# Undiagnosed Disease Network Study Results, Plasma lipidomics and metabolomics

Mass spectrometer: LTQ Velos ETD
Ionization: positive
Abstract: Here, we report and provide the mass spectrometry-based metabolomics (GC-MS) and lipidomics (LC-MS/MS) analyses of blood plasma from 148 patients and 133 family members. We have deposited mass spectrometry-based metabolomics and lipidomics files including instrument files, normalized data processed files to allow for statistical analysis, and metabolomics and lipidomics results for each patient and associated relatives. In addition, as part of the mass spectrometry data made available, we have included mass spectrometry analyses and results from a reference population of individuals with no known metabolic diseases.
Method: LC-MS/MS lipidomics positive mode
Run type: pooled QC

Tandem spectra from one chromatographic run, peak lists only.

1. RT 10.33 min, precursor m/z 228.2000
{"ms2": [[97.087,34],[109.095,31],[175.096,396],[193.089,999],[210.143,172],[211.099,985]]}

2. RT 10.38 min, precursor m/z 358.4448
{"ms2": [[123.011,149],[165.083,146],[167.083,83],[169.070,99],[173.915,72],[186.112,90],[209.999,352],[235.151,70],[246.211,96],[254.043,228],[268.058,230],[269.142,319],[270.077,375],[271.056,118],[282.254,155],[284.337,418],[287.818,96],[297.199,75],[298.239,141],[299.142,249],[300.147,80],[308.105,75],[318.110,181],[322.286,93],[340.313,999],[341.168,500],[342.142,128],[343.040,203]]}

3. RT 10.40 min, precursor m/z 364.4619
{"ms2": [[149.924,58],[177.115,69],[181.099,72],[185.049,57],[194.820,70],[203.121,154],[208.979,67],[233.175,73],[251.246,111],[276.195,93],[277.166,295],[281.088,70],[287.048,57],[290.864,58],[301.226,117],[301.983,104],[303.127,63],[304.821,461],[307.046,129],[308.110,178],[321.152,112],[328.356,117],[329.170,102],[336.862,305],[346.263,999],[347.203,594],[348.264,71],[354.933,75]]}

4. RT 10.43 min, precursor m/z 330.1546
{"ms2": [[145.026,124],[165.086,48],[185.985,404],[187.140,30],[198.090,33],[207.127,999],[209.132,32],[256.177,33],[258.172,42],[268.307,246],[269.295,77],[270.150,72],[271.075,33],[272.306,68],[285.189,36],[295.287,46],[311.235,59],[312.333,152],[313.229,173]]}

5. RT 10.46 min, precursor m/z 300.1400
{"ms2": [[105.932,90],[111.860,100],[123.012,75],[133.164,127],[140.085,115],[146.933,60],[165.012,144],[184.170,118],[200.025,101],[209.160,36],[216.112,43],[227.206,88],[240.296,265],[240.999,152],[253.103,44],[282.137,912],[283.154,999]]}

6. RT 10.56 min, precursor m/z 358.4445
{"ms2": [[227.925,41],[229.923,84],[237.916,40],[267.968,133],[269.967,274],[300.846,80],[318.857,999],[328.852,445]]}

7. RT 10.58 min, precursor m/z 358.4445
{"ms2": [[101.119,75],[123.060,88],[174.939,94],[189.183,109],[210.227,150],[211.012,95],[226.009,153],[235.160,119],[239.133,96],[240.220,98],[260.154,85],[260.967,218],[265.069,76],[266.264,354],[269.295,363],[270.011,113],[271.170,187],[280.209,82],[286.149,229],[298.177,199],[311.187,81],[322.061,91],[331.134,119],[340.193,999],[341.089,979],[342.104,188],[344.286,79],[352.236,176]]}

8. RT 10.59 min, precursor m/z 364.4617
{"ms2": [[100.099,51],[103.120,44],[122.983,60],[134.922,154],[188.185,97],[209.107,74],[209.873,57],[211.084,51],[242.925,62],[248.116,119],[249.193,84],[251.227,163],[263.721,101],[272.203,54],[276.284,84],[277.284,123],[296.143,49],[301.291,54],[305.190,221],[307.030,190],[320.310,89],[323.289,57],[329.293,52],[337.157,204],[338.128,50],[346.230,999],[347.321,803],[354.786,63]]}

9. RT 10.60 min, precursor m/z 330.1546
{"ms2": [[145.105,75],[186.058,120],[258.098,15],[330.156,999]]}

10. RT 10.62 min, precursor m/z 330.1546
{"ms2": [[145.085,121],[169.130,33],[179.034,36],[180.986,46],[183.079,54],[186.084,317],[186.850,48],[207.084,999],[239.084,37],[255.198,50],[258.234,94],[267.174,32],[268.198,284],[269.230,101],[270.206,107],[271.156,74],[272.144,97],[283.125,37],[284.158,31],[295.128,51],[302.102,43],[311.136,82],[312.226,183],[313.191,186]]}

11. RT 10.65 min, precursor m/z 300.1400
{"ms2": [[80.966,52],[95.999,38],[114.109,138],[127.059,138],[129.030,119],[167.027,33],[167.923,51],[179.142,40],[190.207,36],[194.956,159],[210.890,87],[212.272,100],[222.983,108],[224.217,305],[227.955,115],[236.007,304],[236.903,43],[240.036,121],[241.186,143],[244.092,79],[247.094,76],[254.215,266],[272.115,70],[282.104,678],[283.164,999]]}

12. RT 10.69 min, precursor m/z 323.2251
{"ms2": [[122.982,118],[137.031,51],[151.075,45],[163.177,48],[179.099,108],[192.999,59],[207.082,42],[209.151,78],[217.180,35],[221.157,52],[223.056,63],[227.049,56],[235.117,187],[247.090,80],[249.232,36],[251.111,40],[261.195,61],[263.130,220],[265.247,135],[266.203,53],[277.141,109],[279.064,48],[281.196,121],[282.025,45],[287.195,122],[291.221,42],[305.107,999],[306.075,42]]}
